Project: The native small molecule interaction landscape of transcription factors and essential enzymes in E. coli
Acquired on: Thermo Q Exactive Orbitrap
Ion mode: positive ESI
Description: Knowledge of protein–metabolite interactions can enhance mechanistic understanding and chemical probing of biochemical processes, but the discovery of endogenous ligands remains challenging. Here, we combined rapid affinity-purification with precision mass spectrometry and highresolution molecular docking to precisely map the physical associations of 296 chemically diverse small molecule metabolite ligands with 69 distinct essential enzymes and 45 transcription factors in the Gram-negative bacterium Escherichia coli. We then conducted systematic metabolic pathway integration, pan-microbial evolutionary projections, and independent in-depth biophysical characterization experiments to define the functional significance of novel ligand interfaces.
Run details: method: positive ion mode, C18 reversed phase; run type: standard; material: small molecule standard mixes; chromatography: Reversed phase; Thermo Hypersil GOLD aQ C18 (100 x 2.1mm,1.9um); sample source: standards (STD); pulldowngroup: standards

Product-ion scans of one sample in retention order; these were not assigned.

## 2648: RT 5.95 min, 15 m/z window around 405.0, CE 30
10-100%: 399.3066; 57.0706; 149.0237; 93.0371; 95.0859; 69.0705; 109.1014; 81.0704; 71.0862; 169.0345; 171.0136; 107.0859; 93.0703; 55.0550; 67.0549; 83.0862; 107.0525; 400.3122; 89.0603; 80.9488; 185.0292; 51.9406

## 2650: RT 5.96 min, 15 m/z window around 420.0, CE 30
10-100%: 119.0856; 149.0234; 71.0862; 57.0706; 85.1018; 93.0371; 89.0602; 239.1488; 95.0861; 171.0148; 81.0705; 185.0292; 133.0857; 109.1016; 69.0706; 83.0860; 127.1483; 75.0267; 123.1171; 171.1379; 107.0859; 97.1014

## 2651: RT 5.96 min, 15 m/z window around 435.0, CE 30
0-10%: 107.0854
10-100%: 239.1487; 89.0602; 133.0860; 226.9513; 93.0368; 421.3566; 57.0706; 69.0706; 81.0702; 109.1015; 95.0859; 240.1528; 83.0861; 91.0576; 123.1168; 71.0862; 185.0295; 171.0138; 98.9846; 80.9485; 97.1017

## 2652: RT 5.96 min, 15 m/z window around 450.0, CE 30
10-100%: 271.0600; 91.0579; 443.3351; 93.0371; 428.1353; 167.0556; 359.0284; 149.0235; 444.3374; 445.1634; 429.0884; 95.0859; 57.0706; 69.0705; 443.2323; 447.0913; 272.0631; 109.1014; 360.0289; 81.0702; 83.0860; 121.1013

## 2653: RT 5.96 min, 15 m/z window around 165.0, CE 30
10-100%: 163.0389; 132.9586; 122.9740; 109.0650; 104.9636; 90.9481; 123.0806; 89.0715; 163.1116; 72.0450; 107.0859; 81.0704; 158.1540; 72.9378; 150.9687; 95.0497; 149.0233; 161.0961; 51.9408; 93.0702; 84.9602; 153.0909

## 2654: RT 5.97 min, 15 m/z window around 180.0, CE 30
10-100%: 179.0336; 159.0130; 149.0232; 132.9587; 123.0805; 105.0338; 163.9770; 95.0859; 81.0704; 51.9407; 150.9511; 119.9509; 121.1012; 102.9485; 177.9560; 137.0960; 178.1075; 93.0703; 173.0782; 69.0706; 107.0858; 132.1017

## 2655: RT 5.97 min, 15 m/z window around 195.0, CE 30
10-100%: 74.0970; 194.1173; 69.0705; 89.0602; 95.0859; 57.0707; 81.0704; 135.0439; 121.1014; 107.0857; 195.1738; 83.0861; 111.1172; 95.0495; 93.0702; 139.1114; 109.1014; 137.0961; 67.0549; 167.0704; 191.1428; 135.1167

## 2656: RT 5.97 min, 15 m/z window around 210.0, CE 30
10-100%: 149.0231; 141.0002; 57.0707; 202.9637; 95.0495; 158.0267; 95.0859; 209.1532; 69.0706; 81.0704; 201.0243; 121.1013; 107.0857; 209.1168; 83.0862; 192.9616; 93.0704; 109.1013; 80.9483; 55.0550; 67.0550; 171.0134

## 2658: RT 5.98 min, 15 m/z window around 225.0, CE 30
0-10%: 141.0003; 165.0547; 95.0860; 57.0707; 81.0704; 90.9771; 79.0548; 121.0647; 219.0470; 69.0706; 121.1013; 109.1013; 222.1116; 58.0659; 123.0807; 83.0861; 192.9625
10-100%: 225.0427; 224.1279; 223.0629; 93.0703; 95.0495

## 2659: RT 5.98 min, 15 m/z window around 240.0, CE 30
0-10%: 109.1014; 83.0861; 67.0549; 107.0857; 71.0862; 121.1013; 208.8826
10-100%: 237.0790; 58.0659; 81.0704; 57.0706; 223.0634; 238.0800; 123.1169; 226.8933; 235.1688; 239.0705; 91.0581; 95.0859; 69.0705; 89.0601; 237.1475

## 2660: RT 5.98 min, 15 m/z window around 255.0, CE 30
10-100%: 57.0707; 88.0762; 102.0916; 74.0606; 71.0862; 95.0860; 69.0705; 83.0860; 81.0703; 249.1839; 55.0550; 109.1013; 255.0646; 116.1071; 121.1011; 209.1167; 98.9846; 85.1019; 218.8686; 67.0548; 97.0649; 51.9406

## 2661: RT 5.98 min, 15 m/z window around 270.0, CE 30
10-100%: 57.0707; 95.0860; 218.8682; 81.0704; 71.0862; 83.0860; 69.0705; 109.1013; 55.0550; 67.0548; 123.1169; 85.1017; 121.1013; 51.9408; 88.0761; 97.1017; 135.1165; 93.0704; 219.8749; 93.0369; 270.2785; 107.0859
